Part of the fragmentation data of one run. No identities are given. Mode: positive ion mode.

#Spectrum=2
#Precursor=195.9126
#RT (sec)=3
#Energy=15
m/z  rel. int.
110.973  39
118.920  98
122.868  59
125.090  50
131.860  45
138.955  33
138.965  52
142.929  52
156.071  46
156.963  72
163.849  100
174.852  41
//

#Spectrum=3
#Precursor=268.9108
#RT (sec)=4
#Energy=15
m/z  rel. int.
109.982  27
127.056  46
136.991  37
148.925  92
150.918  100
155.875  29
156.890  31
164.938  31
166.934  33
175.885  58
180.918  44
185.881  44
212.878  54
267.173  48
//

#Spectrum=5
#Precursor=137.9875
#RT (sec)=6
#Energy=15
m/z  rel. int.
114.971  47
115.053  100
132.749  71
//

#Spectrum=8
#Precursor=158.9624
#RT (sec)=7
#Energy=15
m/z  rel. int.
105.519  62
116.551  45
117.296  100
//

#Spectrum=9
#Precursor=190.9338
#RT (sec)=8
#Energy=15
m/z  rel. int.
107.050  47
124.954  56
135.047  100
142.931  76
179.082  41
//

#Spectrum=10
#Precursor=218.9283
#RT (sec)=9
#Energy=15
m/z  rel. int.
132.908  62
133.915  81
147.081  70
190.929  51
197.119  51
202.069  76
209.005  100
//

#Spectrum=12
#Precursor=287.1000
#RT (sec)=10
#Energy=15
m/z  rel. int.
111.891  29
129.904  27
159.926  18
175.093  28
185.131  23
191.051  22
192.871  19
205.833  17
207.950  23
209.874  100
210.873  22
210.880  20
210.886  30
223.930  28
224.849  17
227.884  29
244.002  29
250.902  49
//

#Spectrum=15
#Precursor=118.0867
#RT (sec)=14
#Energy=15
m/z  rel. int.
118.085  100
118.090  22
//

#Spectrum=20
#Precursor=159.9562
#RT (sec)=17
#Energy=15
m/z  rel. int.
100.958  62
115.055  82
120.055  100
126.001  58
146.084  58
//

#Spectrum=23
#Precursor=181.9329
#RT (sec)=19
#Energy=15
m/z  rel. int.
138.966  39
139.087  55
143.062  25
177.877  100
//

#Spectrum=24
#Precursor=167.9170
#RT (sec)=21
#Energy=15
m/z  rel. int.
130.968  100
//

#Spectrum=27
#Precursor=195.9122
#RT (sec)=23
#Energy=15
m/z  rel. int.
110.972  48
112.854  45
114.062  52
115.837  100
116.912  64
125.895  82
126.893  60
135.921  79
135.947  79
137.178  67
141.149  79
143.886  48
186.833  45
//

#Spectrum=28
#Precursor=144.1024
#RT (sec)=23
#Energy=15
m/z  rel. int.
133.088  11
140.326  16
144.104  100
//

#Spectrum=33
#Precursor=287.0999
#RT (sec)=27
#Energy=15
m/z  rel. int.
113.910  18
132.900  21
137.965  15
160.154  14
166.933  18
175.988  14
180.885  24
192.869  25
209.875  100
210.883  14
211.865  29
227.876  18
227.884  43
229.871  17
245.896  15
248.278  24
251.900  23
279.079  14
//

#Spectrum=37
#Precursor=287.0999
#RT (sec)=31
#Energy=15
m/z  rel. int.
101.953  17
101.964  22
128.875  13
130.034  15
133.835  17
149.911  12
156.892  12
158.061  17
174.807  13
185.806  11
192.859  12
209.873  100
216.998  16
218.141  16
220.028  44
227.887  37
228.264  15
229.885  15
//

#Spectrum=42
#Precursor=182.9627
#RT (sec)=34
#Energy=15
m/z  rel. int.
104.044  75
108.964  88
115.086  29
116.989  26
118.949  100
126.976  61
127.976  30
128.972  28
140.120  82
145.985  35
//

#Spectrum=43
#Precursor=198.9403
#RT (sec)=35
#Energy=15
m/z  rel. int.
108.964  100
109.962  19
112.021  14
114.954  13
116.988  48
117.975  24
121.953  12
124.938  14
126.974  20
138.926  17
138.972  16
138.977  14
140.917  16
142.951  31
154.967  19
180.980  26
182.963  19
184.958  25
//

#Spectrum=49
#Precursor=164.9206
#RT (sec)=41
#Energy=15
m/z  rel. int.
124.055  100
//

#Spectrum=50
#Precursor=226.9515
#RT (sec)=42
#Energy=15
m/z  rel. int.
101.020  2
113.032  7
114.066  100
115.071  3
144.100  4
152.078  5
//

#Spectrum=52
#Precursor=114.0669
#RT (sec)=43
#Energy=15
m/z  rel. int.
100.123  2
100.868  3
100.894  2
100.938  2
101.043  3
101.070  2
101.871  2
102.933  5
106.912  2
106.963  2
108.139  3
109.028  4
109.060  5
109.082  2
109.098  3
110.939  2
111.848  3
114.067  100
//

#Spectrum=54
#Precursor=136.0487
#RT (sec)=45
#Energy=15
m/z  rel. int.
119.062  71
127.729  100
//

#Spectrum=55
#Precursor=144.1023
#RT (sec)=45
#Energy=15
m/z  rel. int.
102.056  2
144.103  100
//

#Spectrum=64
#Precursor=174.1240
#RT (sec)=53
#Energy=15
m/z  rel. int.
113.071  31
114.055  28
114.094  28
118.054  30
130.065  100
130.129  48
132.046  54
132.079  28
140.009  26
//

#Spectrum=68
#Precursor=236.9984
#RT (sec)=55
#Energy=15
m/z  rel. int.
109.078  100
117.059  47
118.054  48
118.920  50
121.153  60
135.031  66
150.986  42
151.846  84
152.054  50
162.091  56
164.073  62
180.988  46
190.086  90
192.088  58
196.092  50
196.098  80
197.077  84
224.096  44
//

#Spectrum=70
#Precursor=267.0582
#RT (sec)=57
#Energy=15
m/z  rel. int.
108.056  33
110.072  93
122.006  54
122.075  29
123.079  25
131.060  31
136.061  43
144.048  37
150.972  42
151.056  41
153.018  38
156.081  100
192.078  28
203.082  29
206.108  70
226.104  55
249.054  36
267.058  31
//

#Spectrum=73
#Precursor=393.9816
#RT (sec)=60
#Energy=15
m/z  rel. int.
111.962  74
114.067  49
114.982  38
129.973  100
149.990  52
155.952  66
157.964  36
159.076  40
173.960  92
202.964  52
203.977  40
217.016  74
257.177  43
289.002  49
312.047  36
339.736  47
354.372  63
376.805  65
//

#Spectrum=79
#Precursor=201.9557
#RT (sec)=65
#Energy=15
m/z  rel. int.
117.067  48
124.076  30
127.090  80
128.063  100
132.079  63
141.075  30
143.075  67
144.104  30
145.052  48
147.864  33
147.985  59
148.077  30
150.970  78
156.076  41
156.137  52
158.134  49
159.982  43
160.077  85
//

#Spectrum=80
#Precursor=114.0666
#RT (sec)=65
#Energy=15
m/z  rel. int.
114.068  100
//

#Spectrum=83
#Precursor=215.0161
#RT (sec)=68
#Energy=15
m/z  rel. int.
100.073  12
119.049  10
121.065  35
122.070  9
123.060  8
123.067  8
123.071  42
129.043  8
134.058  10
136.075  28
138.092  100
138.183  10
139.003  29
140.008  8
153.910  8
174.967  13
175.052  9
203.025  14
//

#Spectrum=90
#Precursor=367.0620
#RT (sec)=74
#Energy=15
m/z  rel. int.
110.070  84
116.109  66
122.072  59
124.078  41
156.959  49
168.081  53
169.080  43
170.062  100
179.114  61
181.009  50
192.100  66
208.954  41
215.080  43
230.082  50
255.989  43
268.096  71
332.118  49
337.259  51
//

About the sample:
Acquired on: Waters SYNAPT G2-S
